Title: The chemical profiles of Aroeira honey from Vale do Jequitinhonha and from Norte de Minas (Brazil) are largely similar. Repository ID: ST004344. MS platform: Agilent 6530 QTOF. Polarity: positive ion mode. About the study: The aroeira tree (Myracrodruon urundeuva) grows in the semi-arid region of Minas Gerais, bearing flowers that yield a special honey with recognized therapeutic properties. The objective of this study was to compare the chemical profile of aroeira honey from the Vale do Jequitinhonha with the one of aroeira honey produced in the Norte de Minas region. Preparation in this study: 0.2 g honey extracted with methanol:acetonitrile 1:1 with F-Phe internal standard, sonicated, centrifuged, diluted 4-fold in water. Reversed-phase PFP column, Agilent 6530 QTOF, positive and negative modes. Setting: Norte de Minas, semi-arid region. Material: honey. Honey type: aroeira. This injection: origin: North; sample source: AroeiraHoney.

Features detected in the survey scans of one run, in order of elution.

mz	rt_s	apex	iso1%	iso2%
367.161	721	4.8e3	-	-
367.062	721	4.3e3	30	53
313.122	721	3.4e3	23	-
353.240	721	3.1e3	-	-
201.121	721	1.9e3	-	-
287.141	721	1.4e3	-	-
428.156	721	1.4e3	-	-
121.097	721	1.3e3	-	-
353.299	721	1.3e3	-	-
179.137	721	1.2e3	-	-
165.088	721	1.1e3	-	-
268.086	721	1.1e3	-	-
476.212	721	1.1e3	-	-
158.187	721	1.1e3	-	-
378.114	722	1.4e3	-	-
130.123	723	2.2e3	-	-
137.132	723	1.6e3	-	-
209.111	723	1.3e3	-	-
131.930	724	4.7e3	-	-
143.959	724	4.0e3	-	-
185.113	724	3.3e3	-	-
127.038	724	2.6e3	-	-
184.986	724	2.4e3	-	-
391.284	724	2.4e3	-	-
145.954	724	2.0e3	-	-
101.963	724	1.5e3	-	-
227.128	724	1.5e3	-	-
302.145	725	2.6e3	-	-
105.034	725	1.0e3	-	-
151.035	725	3.5e3	-	-
171.101	725	2.7e3	-	-
143.001	725	2.2e3	-	-
209.114	725	2.1e3	-	-
140.962	725	1.8e3	-	-
115.957	725	1.4e3	-	-
160.078	725	1.4e3	-	-
109.028	725	1.3e3	-	-
139.039	725	1.3e3	-	-
145.048	725	1.1e3	-	-
324.143	725	1.1e3	-	-
133.928	725	1.1e3	-	-
168.981	725	1.1e3	-	-
100.955	726	2.2e3	-	-
137.963	726	1.3e3	-	-
185.116	726	4.6e3	-	-
205.084	726	2.8e3	-	-
158.154	726	2.8e3	-	-
112.007	726	2.4e3	-	-
197.079	726	1.9e3	-	-
241.142	726	1.6e3	-	-
216.159	726	1.5e3	-	-
238.140	726	1.2e3	-	-
253.107	726	1.1e3	-	-
103.075	726	1.0e3	-	-
136.931	727	1.7e3	-	-
112.955	727	1.6e3	-	-
329.170	727	1.5e3	-	-
148.112	727	1.4e3	-	-
277.136	727	1.3e3	-	-
244.942	727	1.2e3	-	-
185.042	727	2.4e3	-	-
198.148	727	1.5e3	-	-
223.132	727	1.5e3	-	-
153.090	727	1.4e3	-	-
237.112	727	1.0e3	-	-
345.151	728	1.9e3	-	-
118.087	728	1.6e3	-	-
379.200	728	1.6e3	-	-
109.102	728	1.4e3	-	-
